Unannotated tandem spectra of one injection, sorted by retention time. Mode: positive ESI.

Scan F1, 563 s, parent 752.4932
(111.0439 3) (177.1176 3) (752.4919 100)

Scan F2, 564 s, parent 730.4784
(184.8877 2) (730.4797 100)

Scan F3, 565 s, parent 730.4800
(729.4742 2) (730.2098 2) (730.4808 100)

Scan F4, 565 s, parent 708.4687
(177.1135 2) (708.4658 100)

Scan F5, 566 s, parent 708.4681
(80.9476 2) (184.8861 2) (705.4802 2) (708.4677 100)

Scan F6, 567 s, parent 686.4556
(71.0866 1) (133.0855 2) (684.4410 2) (686.4556 100)

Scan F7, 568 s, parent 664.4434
(284.8178 1) (311.2975 5) (331.1032 2) (343.1054 2) (387.2539 1) (552.3304 1) (631.1588 3) (649.1724 1) (661.4824 1) (664.4428 100)

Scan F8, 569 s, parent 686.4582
(97.1007 4) (331.1046 11) (343.1094 9) (365.0841 5) (643.1938 7) (651.2230 17) (652.2313 12) (683.4500 5) (686.4553 100)

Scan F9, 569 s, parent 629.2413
(331.1074 100) (332.1111 27) (343.1077 32) (344.1057 6) (629.2376 7)

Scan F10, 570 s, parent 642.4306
(123.0431 1) (133.0872 1) (171.0182 1) (177.0900 1) (184.8898 1) (209.0818 1) (283.2680 2) (284.2719 1) (312.3031 1) (323.1526 1) (639.3843 2) (639.6188 1) (640.4261 1) (642.4294 100)

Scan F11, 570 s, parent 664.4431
(123.0405 7) (184.8875 5) (195.1008 8) (197.0794 6) (209.0804 5) (211.0949 6) (244.8416 4) (253.1080 4) (255.1250 7) (256.1250 4) (309.2856 6) (311.2988 30) (312.3026 6) (331.1155 7) (661.4771 7) (662.4582 5) (664.4450 100)

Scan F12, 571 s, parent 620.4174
(269.9398 3) (289.9464 6) (290.9303 4) (331.9575 9) (351.9669 8) (353.9562 5) (391.9807 3) (393.9747 14) (395.9656 3) (413.9831 9) (415.9746 9) (455.9929 14) (457.9886 4) (475.9981 15) (477.9936 26) (540.0119 75) (541.0098 10) (558.0209 25) (620.4163 100)

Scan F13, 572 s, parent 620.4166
(290.9317 5) (329.9626 3) (331.9587 8) (333.9547 4) (351.9611 6) (353.9606 4) (373.9709 3) (393.9755 16) (395.9713 5) (413.9814 10) (415.9763 9) (455.9899 13) (457.9863 6) (476.0020 15) (477.9922 33) (540.0110 81) (541.0115 11) (558.0214 24) (620.4174 100)

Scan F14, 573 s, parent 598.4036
(80.9485 1) (123.0423 1) (151.0413 1) (181.0878 1) (184.8907 2) (251.0891 1) (346.7892 1) (579.5519 1) (595.3425 1) (595.3888 2) (596.3813 1) (598.4040 100)

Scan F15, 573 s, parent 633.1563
(184.8890 1) (223.0669 3) (224.0672 1) (225.0598 1) (285.0124 1) (299.0648 1) (301.0626 1) (302.0601 1) (311.2983 1) (329.2474 1) (355.0731 3) (356.0743 2) (357.0721 5) (358.0696 2) (372.1124 2) (373.1054 2) (573.4501 1) (598.3967 3) (598.9030 2) (599.4073 1) (631.4982 1) (633.1561 100)

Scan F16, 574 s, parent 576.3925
(242.8487 2) (576.3896 100)

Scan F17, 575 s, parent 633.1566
(184.8874 4) (223.0659 2) (225.0621 2) (281.0515 2) (283.0575 2) (287.0150 3) (299.0829 2) (300.0625 2) (301.0639 3) (355.0716 5) (356.0810 2) (357.0655 5) (633.1542 100)

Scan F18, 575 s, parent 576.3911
(80.9474 1) (123.0414 2) (183.0642 1) (184.8912 2) (223.0964 2) (576.3896 100)

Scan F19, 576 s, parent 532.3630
(80.9482 2) (82.9458 2) (123.0435 2) (184.8901 5) (237.1099 2) (529.4183 3) (532.3640 100)

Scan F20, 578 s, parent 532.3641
(80.9499 2) (121.0648 2) (184.8918 6) (242.8513 4) (255.1220 2) (473.3870 2) (532.3631 100)

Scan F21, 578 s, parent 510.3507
(184.8919 5) (195.1023 2) (256.2626 4) (283.2679 7) (507.3419 3) (510.3519 100)

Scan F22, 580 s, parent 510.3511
(80.9478 6) (184.8926 8) (207.1020 5) (242.8481 5) (244.8470 4) (256.2680 9) (283.2671 9) (510.3507 100)

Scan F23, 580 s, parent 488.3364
(80.9485 9) (184.8912 13) (197.0797 6) (242.8530 8) (488.3355 100)

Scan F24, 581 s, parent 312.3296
(179.0714 5) (312.3302 100)

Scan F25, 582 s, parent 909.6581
(909.4982 2) (909.6576 100)

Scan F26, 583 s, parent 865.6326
(184.8894 1) (446.7148 2) (865.6336 100)

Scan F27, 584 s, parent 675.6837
(97.1020 6) (111.1179 5) (114.0925 4) (135.1181 6) (149.1335 5) (163.1498 4) (303.3083 16) (321.3187 28) (322.3223 6) (338.3457 100) (339.3492 25)

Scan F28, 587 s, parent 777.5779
(413.2755 1) (777.5772 100)

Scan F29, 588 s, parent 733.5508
(80.9502 1) (184.8906 1) (242.8536 1) (284.8197 1) (733.5521 100)

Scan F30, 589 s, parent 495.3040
(184.8881 6) (193.0830 3) (212.2396 3) (493.3190 5) (495.3057 100)

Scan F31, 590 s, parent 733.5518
(80.9498 4) (123.0415 4) (184.8876 5) (242.8470 4) (733.5527 100)

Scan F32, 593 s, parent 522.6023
(82.9467 2) (298.3528 5) (481.2930 4) (522.6033 100)

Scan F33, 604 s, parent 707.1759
(223.0684 1) (225.0588 1) (281.0545 1) (286.0108 1) (287.0042 1) (299.0719 1) (300.0625 1) (301.0711 1) (341.0232 1) (343.0201 1) (355.0747 3) (356.0741 2) (357.0700 3) (358.0708 1) (360.0260 1) (361.0278 1) (371.1028 2) (372.1039 1) (373.1017 1) (431.0936 2) (705.5120 1) (707.1750 100)

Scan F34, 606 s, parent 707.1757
(80.9493 4) (284.8250 2) (286.0170 2) (299.0632 4) (301.0620 3) (342.0237 3) (357.0765 4) (705.4707 3) (707.1755 100)

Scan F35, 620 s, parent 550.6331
(184.8878 1) (282.2837 1) (296.2673 1) (298.3485 2) (299.3062 1) (299.3555 1) (313.2871 1) (548.6193 1) (550.6343 100)

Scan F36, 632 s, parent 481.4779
(184.8894 9) (198.1891 9) (225.2351 15) (226.2190 100) (227.2212 16) (243.2420 8) (244.2456 6) (254.2510 6) (281.2961 11) (282.2816 99) (283.2863 21) (299.3094 7) (300.3122 5) (310.3132 8)

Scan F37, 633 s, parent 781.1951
(73.0479 2) (223.0647 4) (266.9983 2) (281.0545 3) (282.0489 2) (284.8203 2) (285.0151 3) (299.0628 5) (300.0628 2) (301.0635 3) (341.0161 2) (343.0181 2) (355.0752 9) (356.0741 8) (357.0740 7) (358.0722 2) (359.0294 2) (360.0327 3) (361.0290 5) (371.1036 2) (372.1128 2) (781.1935 100)

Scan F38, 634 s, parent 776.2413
(167.0575 8) (223.0668 30) (225.0472 14) (266.9966 12) (281.0521 29) (285.0117 16) (297.0894 17) (299.0641 35) (341.0203 16) (355.0737 100) (356.0725 51) (357.0732 23) (358.0766 9) (359.0325 48) (371.1031 26) (372.1056 14) (373.0980 13) (415.0367 14) (429.0931 28) (430.0908 14) (445.1231 11) (503.1064 11)

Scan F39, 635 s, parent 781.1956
(80.9481 7) (82.9451 5) (107.9688 7) (181.0876 6) (281.0512 5) (284.8184 8) (323.1432 5) (355.0676 6) (360.0316 5) (781.1945 100)

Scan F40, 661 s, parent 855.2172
(190.9046 9) (211.0972 5) (223.0649 10) (285.0110 5) (287.0098 6) (299.0665 14) (300.0668 5) (301.0648 7) (341.0204 7) (343.0178 7) (355.0722 34) (356.0720 32) (357.0716 19) (359.0311 13) (360.0352 6) (361.0307 10) (371.1013 15) (372.1080 9) (373.1036 13) (430.0945 8) (432.0914 7) (855.2142 100)

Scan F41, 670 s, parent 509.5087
(226.2185 17) (253.2676 12) (254.2507 100) (255.2531 16) (271.2780 22) (281.2961 15) (282.2820 97) (283.2843 22) (299.3088 15) (310.3139 17) (507.3322 7) (509.5099 6)

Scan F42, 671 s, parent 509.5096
(209.0797 6) (225.2346 6) (226.2187 22) (227.2239 6) (243.2445 6) (253.2638 17) (254.2501 99) (255.2515 17) (271.2773 16) (281.2967 16) (282.2815 100) (283.2837 13) (299.3071 11) (310.3129 23) (311.3143 5) (507.3292 5) (509.5081 6)

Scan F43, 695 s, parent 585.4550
(80.9471 5) (107.9656 9) (123.0426 8) (179.0681 5) (183.0644 5) (193.0835 5) (237.1175 6) (283.1179 4) (311.1505 5) (415.1898 4) (529.4569 6) (530.4000 7) (583.3851 7) (583.4417 5) (585.4528 100)

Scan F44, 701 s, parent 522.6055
(80.9487 11) (123.0419 3) (159.0394 4) (184.8876 4) (191.0294 3) (193.0830 7) (205.0839 3) (209.0850 3) (270.3206 3) (277.1448 4) (305.1434 3) (337.1685 3) (353.1831 3) (519.3560 4) (520.2843 6) (520.3666 3) (522.6044 100)

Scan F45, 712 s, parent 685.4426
(132.9878 1) (193.0828 1) (216.9253 1) (255.1222 2) (541.0237 1) (682.1346 1) (682.4689 2) (683.4411 2) (683.5291 1) (683.5841 1) (685.4420 100)

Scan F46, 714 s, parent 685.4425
(685.4424 100)

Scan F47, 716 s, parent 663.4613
(123.0449 6) (216.9238 4) (281.1386 4) (311.2943 4) (383.1471 8) (439.2101 37) (440.2120 11) (495.2699 100) (496.2747 40) (497.2725 7) (551.3328 64) (552.3353 25) (553.3391 10) (607.3958 35) (608.4074 18) (609.3989 4) (661.5020 5) (663.4575 16)

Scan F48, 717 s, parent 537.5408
(281.2980 17) (282.2817 100) (283.2854 17) (299.3090 20) (300.3105 5)

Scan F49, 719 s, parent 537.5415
(281.2986 17) (282.2820 100) (283.2847 18) (299.3085 20) (300.3121 4)

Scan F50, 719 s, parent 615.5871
(137.0585 3) (209.0825 3) (223.1006 3) (559.5236 63) (560.5229 21) (613.4922 3) (615.5849 100)

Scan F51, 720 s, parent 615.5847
(181.0844 3) (217.1057 4) (559.5228 64) (560.5251 16) (561.5284 3) (613.3357 3) (615.5853 100)

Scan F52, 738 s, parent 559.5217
(80.9475 3) (107.9680 2) (123.0408 5) (132.9867 4) (139.0343 2) (158.9664 5) (175.0351 3) (181.0883 2) (197.0825 3) (209.0811 3) (216.9235 5) (226.9563 2) (235.1313 3) (255.1197 3) (312.1778 2) (557.3110 2) (557.4527 4) (559.5222 100)

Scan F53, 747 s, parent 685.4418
(137.0558 5) (158.9639 5) (197.0786 5) (226.9510 5) (237.1088 9) (239.1259 6) (297.1342 5) (683.3626 4) (683.4388 6) (683.6321 5) (685.4410 100)

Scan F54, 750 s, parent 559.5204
(90.9766 8) (103.0152 3) (123.0442 9) (175.0329 3) (181.0833 8) (195.1026 4) (197.0762 3) (213.0175 3) (286.9922 3) (295.1529 3) (369.1534 3) (557.3022 3) (557.4317 3) (559.5212 100)

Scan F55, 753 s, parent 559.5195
(90.9774 4) (107.9668 5) (123.0424 6) (158.9651 7) (162.9999 3) (179.0672 3) (197.0862 5) (198.0798 4) (217.0792 4) (223.0931 3) (227.9567 4) (267.1200 4) (271.1290 4) (557.2899 5) (557.4369 5) (557.4878 6) (559.5211 100)

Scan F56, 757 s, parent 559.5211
(64.9809 7) (107.9663 6) (123.0405 10) (137.0593 6) (177.0905 5) (179.0665 5) (181.0845 8) (195.0996 8) (197.0768 5) (216.9251 7) (226.9527 6) (251.1243 5) (425.1877 4) (557.2971 5) (557.4274 10) (557.4908 5) (559.5228 100)

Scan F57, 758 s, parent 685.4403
(90.9756 4) (123.0422 8) (132.9864 5) (158.9646 11) (179.0690 4) (209.0783 10) (216.9237 6) (226.9525 10) (237.1084 5) (255.1228 5) (355.1771 6) (683.4057 5) (683.4542 5) (683.6121 5) (685.4387 100)

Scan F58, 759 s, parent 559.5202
(64.9808 4) (90.9755 4) (123.0421 8) (158.9643 9) (181.0827 7) (237.1118 5) (311.1454 6) (313.1605 4) (325.1624 4) (557.4142 6) (559.5203 100)

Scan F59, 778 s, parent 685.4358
(123.0405 10) (147.0031 6) (156.9877 5) (158.9643 7) (181.0799 5) (184.8885 9) (209.0781 5) (226.9519 10) (253.1106 7) (267.1298 7) (329.1586 5) (341.1592 5) (379.1747 5) (683.3325 10) (683.4310 18) (685.4396 100)

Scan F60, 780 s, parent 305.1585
(80.9516 4) (167.9931 6) (212.2345 5) (219.1356 4) (303.1446 11) (305.1576 100)

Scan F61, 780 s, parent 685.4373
(90.9761 4) (103.0110 6) (123.0421 9) (158.9635 5) (175.0366 5) (209.0801 8) (216.9213 5) (217.1052 6) (223.0943 6) (226.9518 11) (325.1592 7) (329.1523 6) (345.1583 5) (369.1915 5) (455.2190 5) (681.9532 8) (682.4045 6) (683.3634 8) (685.4374 100)

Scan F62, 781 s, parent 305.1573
(91.0527 4) (212.2408 4) (303.1430 15) (305.1589 100)

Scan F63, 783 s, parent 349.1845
(175.0335 5) (193.0840 5) (347.1680 22) (349.1844 100)

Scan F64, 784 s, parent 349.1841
(223.0934 4) (235.0923 4) (347.1647 17) (347.2162 5) (349.1828 100)

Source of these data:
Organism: Homo sapiens
MS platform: maXis
Preparation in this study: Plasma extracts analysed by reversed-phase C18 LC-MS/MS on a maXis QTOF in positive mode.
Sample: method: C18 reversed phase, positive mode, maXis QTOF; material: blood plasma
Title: ONR - Human-Plasma - QTOF
